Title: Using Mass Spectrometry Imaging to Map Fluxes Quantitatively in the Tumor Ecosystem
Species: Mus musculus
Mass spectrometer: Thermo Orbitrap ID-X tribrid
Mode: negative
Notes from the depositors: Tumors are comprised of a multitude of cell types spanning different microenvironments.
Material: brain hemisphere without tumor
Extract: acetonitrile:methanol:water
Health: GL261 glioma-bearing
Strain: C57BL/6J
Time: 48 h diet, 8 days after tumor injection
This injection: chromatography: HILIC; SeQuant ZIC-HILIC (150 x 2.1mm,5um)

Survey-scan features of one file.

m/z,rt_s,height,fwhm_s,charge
96.970,290,4.2e3,29,-
192.023,290,3.7e3,46,-
370.868,290,3.5e3,25,-
161.057,290,2.4e3,10,-
413.879,290,1.9e3,58,-
94.990,290,1.6e3,59,-
88.040,292,7.1e3,49,-
176.929,292,5.3e3,27,-
71.014,292,5.0e3,12,-
151.061,292,4.7e3,8,-
121.029,292,4.4e3,31,-
233.078,292,2.2e3,8,-
293.891,292,2.0e3,44,-
185.012,294,9.9e3,12,-
175.025,294,7.1e3,12,-
149.046,294,4.7e3,17,-
364.985,294,3.9e3,48,-
168.024,294,3.1e3,10,-
382.995,294,2.6e3,48,-
116.035,294,2.3e3,27,-
415.876,294,2.2e3,46,-
359.048,294,1.7e3,10,-
436.858,294,1.7e3,62,-
340.986,294,1.4e3,10,-
91.021,296,2.2e4,19,-
174.956,296,7.3e3,21,-
173.082,296,5.3e3,16,-
149.045,296,4.9e3,14,-
117.929,296,4.5e3,27,-
233.924,296,4.5e3,42,-
139.984,296,3.4e3,10,-
116.934,296,3.1e3,39,-
140.986,296,2.8e3,8,-
514.836,296,1.4e3,31,-
151.061,298,1.8e4,10,-
172.956,298,1.4e4,23,-
129.018,298,6.8e3,10,-
79.957,298,2.5e3,44,-
255.228,298,2.4e3,14,-
358.880,298,2.1e3,46,-
218.963,298,1.4e3,52,-
174.017,300,1.4e4,17,-
114.056,300,1.1e4,8,1
157.123,300,7.5e3,15,-
178.051,300,4.0e3,154,-
134.973,300,3.4e3,56,-
236.929,300,2.6e3,33,-
87.045,300,2.5e3,10,-
333.012,300,2.5e3,14,-
133.014,300,2.3e3,25,-
94.985,300,2.0e3,23,-
366.035,300,2.0e3,52,-
294.889,300,1.8e3,44,-
298.913,300,1.5e3,54,-
473.847,300,1.4e3,14,-
93.001,301,2.6e4,38,1
139.984,301,1.5e4,10,-
194.940,301,1.5e4,36,-
128.035,301,1.3e4,21,1
292.892,301,1.2e4,46,-
310.902,301,1.2e4,42,1
173.957,301,1.1e4,19,1
784.151,301,7.8e3,10,1
156.944,301,6.9e3,37,-
414.876,301,6.6e3,63,-
114.936,301,6.3e3,90,-
134.047,301,6.3e3,21,-
270.812,301,5.7e3,166,-
100.986,301,5.6e3,14,-
313.931,301,5.5e3,46,-
98.025,301,5.2e3,12,-
167.058,301,4.0e3,71,-
335.902,301,3.6e3,65,-
391.572,301,3.3e3,12,2
370.869,301,3.3e3,31,-
168.050,301,3.2e3,10,-
80.965,301,2.9e3,61,-
382.996,301,2.9e3,17,-
442.962,301,2.5e3,37,-
332.884,301,2.2e3,40,-
82.030,301,1.9e3,15,-
195.939,301,1.7e3,40,-
156.951,301,1.4e3,54,-
250.037,301,1.3e3,44,-
175.025,303,1.8e4,10,-
130.931,303,7.6e3,41,-
92.022,303,6.4e3,29,-
145.051,303,4.5e3,23,-
475.842,303,2.9e3,56,-
160.949,303,2.0e3,92,-
73.029,303,2.0e3,8,-
83.014,303,1.8e3,27,-
114.019,303,1.8e3,21,-
68.996,303,1.5e3,29,-
195.050,305,4.0e3,8,-
209.067,305,3.0e3,11,-
79.957,305,1.9e3,23,-
173.495,307,5.2e3,25,-
78.958,307,4.4e3,11,-
191.067,307,3.5e3,11,-
